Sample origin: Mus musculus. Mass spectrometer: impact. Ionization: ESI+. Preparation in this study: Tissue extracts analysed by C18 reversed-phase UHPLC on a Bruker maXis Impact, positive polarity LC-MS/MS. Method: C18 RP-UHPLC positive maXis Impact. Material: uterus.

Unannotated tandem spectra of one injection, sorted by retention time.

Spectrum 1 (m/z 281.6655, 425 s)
[86.0975,13]
[104.1070,50]
[105.1087,4]
[112.9914,19]
[118.9199,10]
[124.9997,15]
[131.0014,24]
[136.9324,27]
[139.0329,11]
[149.0139,14]
[154.9424,47]
[162.9480,9]
[163.0175,6]
[167.0245,5]
[172.9538,32]
[180.9576,21]
[184.0739,100]
[185.0789,4]
[190.9634,29]
[192.9600,5]
[198.9680,22]
[210.9686,9]
[216.9788,25]
[217.9867,8]
[228.9783,18]
[246.9912,9]
[254.9920,3]
[258.0412,6]

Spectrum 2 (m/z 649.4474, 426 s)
[104.1086,3]
[184.0737,41]
[185.0763,3]
[286.9979,1]
[646.4116,2]
[647.4102,2]
[649.4506,100]

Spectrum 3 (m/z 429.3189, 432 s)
[184.0718,5]
[190.9623,4]
[339.2129,3]
[369.2087,11]
[387.2221,11]
[405.2318,4]
[429.3184,100]

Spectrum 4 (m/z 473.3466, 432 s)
[86.0968,3]
[184.0748,4]
[369.2098,4]
[387.2208,13]
[388.2281,3]
[473.3467,100]

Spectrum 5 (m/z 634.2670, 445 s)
[142.9392,5]
[184.0736,13]
[204.0311,15]
[311.2952,100]
[312.2985,23]
[313.3037,3]
[368.3526,13]
[369.3576,4]
[510.2844,35]
[511.2899,12]
[512.2788,3]
[634.2673,39]

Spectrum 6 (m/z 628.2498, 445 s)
[184.0737,19]
[311.2963,100]
[312.3000,28]
[313.3045,3]
[341.2380,9]
[342.2449,4]
[359.2466,10]
[360.2531,4]
[424.3105,7]
[504.2693,36]
[505.2752,11]
[506.2676,5]
[507.2699,3]
[522.2777,17]
[523.2784,8]
[532.2654,3]
[532.3283,18]
[533.3262,4]
[625.0375,5]
[628.2479,11]

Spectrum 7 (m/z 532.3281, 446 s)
[102.0922,18]
[104.1066,5]
[184.0725,5]
[222.0430,4]
[311.2959,100]
[312.3000,19]
[408.3415,8]
[461.2645,5]
[532.3301,31]

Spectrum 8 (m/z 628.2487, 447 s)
[184.0756,11]
[311.2951,100]
[312.2983,18]
[341.2338,6]
[359.2491,5]
[377.2571,6]
[424.3102,12]
[440.3443,5]
[489.3556,7]
[504.2666,42]
[505.2651,11]
[522.2759,17]
[532.3286,30]
[533.3228,5]
[625.0439,10]
[628.2457,15]

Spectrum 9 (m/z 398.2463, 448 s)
[184.0714,7]
[190.9663,4]
[290.8988,4]
[311.2953,9]
[398.2464,100]

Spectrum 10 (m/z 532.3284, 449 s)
[102.0917,10]
[311.2956,100]
[312.2990,23]
[408.3458,7]
[532.3292,30]

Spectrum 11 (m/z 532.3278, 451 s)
[102.0917,12]
[206.0708,4]
[311.2952,100]
[312.2993,26]
[313.3033,3]
[408.3427,6]
[532.3299,38]

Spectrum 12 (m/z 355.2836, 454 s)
[90.9786,4]
[317.1797,12]
[335.1870,10]
[355.2826,100]

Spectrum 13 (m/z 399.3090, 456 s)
[175.0177,5]
[184.0711,4]
[231.0815,3]
[311.2949,4]
[337.2020,4]
[351.2640,2]
[379.3022,3]
[399.3085,100]

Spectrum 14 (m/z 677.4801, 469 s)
[184.0736,58]
[185.0756,3]
[491.3755,2]
[677.4807,100]

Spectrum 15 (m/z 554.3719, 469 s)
[104.1080,5]
[184.0720,12]
[258.0413,4]
[340.3170,6]
[369.3372,5]
[417.3169,4]
[426.3202,15]
[426.8313,6]
[551.3691,4]
[554.3723,100]

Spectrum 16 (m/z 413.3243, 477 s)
[184.0746,2]
[311.2965,11]
[312.3015,2]
[313.2051,1]
[331.2163,2]
[337.2070,2]
[362.2688,2]
[413.3243,100]

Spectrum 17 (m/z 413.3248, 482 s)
[184.0760,3]
[311.2946,12]
[312.2979,3]
[337.2029,2]
[413.3246,100]

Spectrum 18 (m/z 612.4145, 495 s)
[184.0716,2]
[567.2854,2]
[612.4141,100]

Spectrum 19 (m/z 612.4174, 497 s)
[301.2127,3]
[339.2885,3]
[612.4158,100]

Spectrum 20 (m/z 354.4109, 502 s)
[86.0980,5]
[184.0748,21]
[264.2718,12]
[265.2737,4]
[331.2178,5]
[354.4095,100]

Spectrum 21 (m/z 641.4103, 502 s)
[146.9825,1]
[184.0742,1]
[301.2148,5]
[638.3947,2]
[638.4829,1]
[639.3933,24]
[641.4078,100]

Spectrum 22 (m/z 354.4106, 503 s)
[125.0002,7]
[184.0739,27]
[264.2673,15]
[331.2101,5]
[354.4106,100]

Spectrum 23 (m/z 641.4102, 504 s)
[184.0696,1]
[301.2130,3]
[371.2671,5]
[380.2708,2]
[380.7706,1]
[638.4671,2]
[639.3145,1]
[639.3903,18]
[641.4086,100]

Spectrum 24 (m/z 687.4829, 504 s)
[184.0735,8]
[335.2195,5]
[684.4559,3]
[685.4653,100]
[685.9675,26]
[687.4804,77]

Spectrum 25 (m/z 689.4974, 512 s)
[184.0726,18]
[313.2783,3]
[353.2268,10]
[409.2514,4]
[686.4634,27]
[687.4779,20]
[689.4956,100]

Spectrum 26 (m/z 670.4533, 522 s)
[175.1331,2]
[184.0791,4]
[280.1969,3]
[311.2895,2]
[667.4126,2]
[670.4550,100]

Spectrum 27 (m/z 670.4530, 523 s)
[184.0748,1]
[280.1906,2]
[447.2831,1]
[667.4268,3]
[670.4543,100]

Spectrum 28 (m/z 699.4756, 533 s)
[184.0726,100]
[264.2697,4]
[280.1919,5]
[311.2923,5]
[699.4754,50]

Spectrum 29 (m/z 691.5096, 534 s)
[184.0745,3]
[233.1779,1]
[264.2688,1]
[339.2919,1]
[353.2281,7]
[354.2343,1]
[409.2520,5]
[447.2854,1]
[505.3303,1]
[563.3753,1]
[688.4867,3]
[688.7882,2]
[689.1129,2]
[689.3405,1]
[689.4910,8]
[689.7822,1]
[691.5086,100]

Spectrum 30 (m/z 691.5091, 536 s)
[184.0728,3]
[313.1967,1]
[339.2879,2]
[340.2832,1]
[351.2098,1]
[353.2283,10]
[354.2349,2]
[389.2425,1]
[409.2021,1]
[409.2528,6]
[410.2583,1]
[411.2655,1]
[505.3325,1]
[688.4774,4]
[689.1091,1]
[689.4922,12]
[691.5078,100]

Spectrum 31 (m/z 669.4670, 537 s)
[317.2087,9]
[318.2070,4]
[373.2336,5]
[483.3690,4]
[645.0825,6]
[666.4189,4]
[666.4971,25]
[667.4509,14]
[667.4965,13]
[669.4661,100]

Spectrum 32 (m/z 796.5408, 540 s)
[86.0960,4]
[146.9796,5]
[184.0723,100]
[185.0763,7]
[613.4774,25]
[614.4764,9]
[651.5290,3]
[652.5354,8]
[653.5396,3]
[737.4667,22]
[738.4706,10]
[780.5498,10]
[794.5274,13]
[795.0356,10]
[796.5403,25]

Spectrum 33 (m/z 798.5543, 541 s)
[146.9816,4]
[184.0724,100]
[185.0764,5]
[613.4761,13]
[614.4838,5]
[737.4667,10]
[738.4731,5]
[780.5496,7]
[781.5468,4]
[782.5668,4]
[795.0339,5]
[796.5399,13]

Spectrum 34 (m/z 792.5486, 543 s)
[184.0727,100]
[185.0752,9]
[341.3012,6]
[354.2739,3]
[605.5469,21]
[606.5479,10]
[613.4755,11]
[651.5314,56]
[652.5322,27]
[653.5356,7]
[737.4667,10]
[789.6147,4]

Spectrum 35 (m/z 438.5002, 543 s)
[125.0013,5]
[184.0730,9]
[438.5010,100]

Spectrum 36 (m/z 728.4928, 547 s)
[86.0978,3]
[146.9808,9]
[184.0716,25]
[266.2775,2]
[330.2728,2]
[337.2720,4]
[341.2997,3]
[361.2753,3]
[362.2770,6]
[523.4586,3]
[542.4857,7]
[544.5040,4]
[545.4525,4]
[545.5072,3]
[585.4863,6]
[585.5248,4]
[586.5223,2]
[589.4773,3]
[666.4789,4]
[668.4896,3]
[669.4393,4]
[669.4966,3]
[670.4396,2]
[725.5097,6]
[725.8237,7]
[726.1688,4]
[726.4953,4]
[728.4935,100]

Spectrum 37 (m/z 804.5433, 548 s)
[86.0962,4]
[146.9809,21]
[184.0723,100]
[185.0751,5]
[599.4990,6]
[621.4797,29]
[622.4839,12]
[745.4731,23]
[746.4766,13]
[747.4830,3]
[804.5441,34]

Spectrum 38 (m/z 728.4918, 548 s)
[146.9810,11]
[184.0727,21]
[185.0755,2]
[337.2702,3]
[339.2846,3]
[341.3027,4]
[361.2736,3]
[362.2773,4]
[364.2629,2]
[523.4668,3]
[542.4863,4]
[544.4991,3]
[545.4498,3]
[546.4618,2]
[585.4841,3]
[585.5254,5]
[586.5208,3]
[666.4799,4]
[667.4755,3]
[668.4880,5]
[669.4421,4]
[725.1155,2]
[725.4924,5]
[725.8236,5]
[726.1559,4]
[726.4960,3]
[726.5497,2]
[728.4951,100]

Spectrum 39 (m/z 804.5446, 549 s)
[86.0961,5]
[146.9809,25]
[184.0723,100]
[185.0758,6]
[313.2711,3]
[599.5008,8]
[600.5054,4]
[621.4801,35]
[622.4839,17]
[623.4837,4]
[745.4703,32]
[746.4726,15]
[747.4777,4]
[801.5406,4]
[802.0447,4]
[802.5491,4]
[804.5441,41]

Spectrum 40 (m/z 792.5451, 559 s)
[86.0960,3]
[146.9813,4]
[164.0091,6]
[184.0717,100]
[185.0764,9]
[267.2624,6]
[341.3012,4]
[354.2803,4]
[385.2681,4]
[540.4704,5]
[604.5358,5]
[605.5444,21]
[606.5464,13]
[611.4544,10]
[612.4656,4]
[649.5134,6]
[651.5267,72]
[652.5308,43]
[653.5392,12]
[654.5437,4]
[664.4554,5]
[723.5270,8]
[735.4446,10]
[736.4520,5]
[758.0101,4]
[790.5312,4]
[790.8495,4]
[792.5551,4]

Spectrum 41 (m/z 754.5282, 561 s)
[86.0951,7]
[146.9801,85]
[164.9948,4]
[184.0710,100]
[185.0768,5]
[211.2054,4]
[388.2940,6]
[549.4825,34]
[550.4860,10]
[571.4606,47]
[572.4644,17]
[573.4737,5]
[611.5287,8]
[612.5361,7]
[613.5228,4]
[617.5137,4]
[695.3733,6]
[695.4547,58]
[696.4551,19]
[697.4641,7]
[723.5378,4]
[751.4878,10]
[751.8192,17]
[752.4314,4]
[752.4988,14]
[754.5277,78]

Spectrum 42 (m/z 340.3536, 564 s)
[88.0745,14]
[338.3400,4]
[340.3537,100]

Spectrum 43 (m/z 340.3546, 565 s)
[71.0467,3]
[88.0745,13]
[184.0695,3]
[338.3366,5]
[340.3534,100]

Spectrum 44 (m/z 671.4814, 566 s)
[142.1209,2]
[156.1360,3]
[184.0699,10]
[200.1592,4]
[226.9422,3]
[335.2155,15]
[391.2410,5]
[668.4094,2]
[668.7125,4]
[668.7691,19]
[669.1045,28]
[669.4385,19]
[669.7738,11]
[671.4760,100]

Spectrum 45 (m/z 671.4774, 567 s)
[184.0732,5]
[226.9493,2]
[265.9538,3]
[335.2153,21]
[336.2178,3]
[337.2706,3]
[391.2388,7]
[392.2440,3]
[644.4128,2]
[654.0984,2]
[668.4702,3]
[668.7586,9]
[669.1014,14]
[669.4453,10]
[669.7689,7]
[671.4775,100]

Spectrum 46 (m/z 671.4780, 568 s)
[184.0671,2]
[226.9471,1]
[335.2157,17]
[336.2177,3]
[337.2735,2]
[391.2421,7]
[392.2434,1]
[557.3711,2]
[668.7632,5]
[669.0944,7]
[669.4197,4]
[669.7595,2]
[671.4763,100]

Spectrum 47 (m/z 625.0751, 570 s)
[477.9836,4]
[539.9966,10]
[558.0063,4]
[622.0196,100]
[623.0222,17]
[625.0754,4]

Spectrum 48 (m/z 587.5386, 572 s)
[585.7021,2]
[587.5414,100]

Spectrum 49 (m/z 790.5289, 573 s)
[120.9653,11]
[146.9827,6]
[164.0058,25]
[184.0708,100]
[185.0770,6]
[341.2974,6]
[603.5261,9]
[604.5325,5]
[605.5410,16]
[606.5497,9]
[627.5250,9]
[628.5293,4]
[649.5040,27]
[650.5107,13]
[651.5226,23]
[652.5259,9]
[653.5404,6]
[664.4620,4]
[723.5350,5]
[747.4836,16]
[748.4900,8]
[786.5281,29]
[787.0311,81]
[787.5303,55]
[788.0342,21]
[788.5245,8]
[788.6065,8]
[790.5192,30]

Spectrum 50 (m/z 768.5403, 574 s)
[95.0842,3]
[119.0846,5]
[133.0995,4]
[184.0704,12]
[203.1750,7]
[226.9472,5]
[330.2739,5]
[341.3008,31]
[342.3037,7]
[361.2697,6]
[625.5094,3]
[627.5249,100]
[628.5275,48]
[629.5300,9]
[766.1642,8]
[766.4977,9]
[766.8273,7]

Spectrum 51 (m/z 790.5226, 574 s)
[120.9639,12]
[164.0063,34]
[184.0709,75]
[185.0750,4]
[341.3013,8]
[383.2539,3]
[463.2135,4]
[603.5271,10]
[604.5334,3]
[605.5375,15]
[606.5458,7]
[627.5229,10]
[628.5287,4]
[649.5043,39]
[650.5136,20]
[651.5212,19]
[652.5270,6]
[653.5442,8]
[723.5307,4]
[747.4835,23]
[748.4779,9]
[786.5284,27]
[787.0311,100]
[787.5305,48]
[788.0348,16]
[788.5291,7]
[788.5997,4]
[790.5211,37]
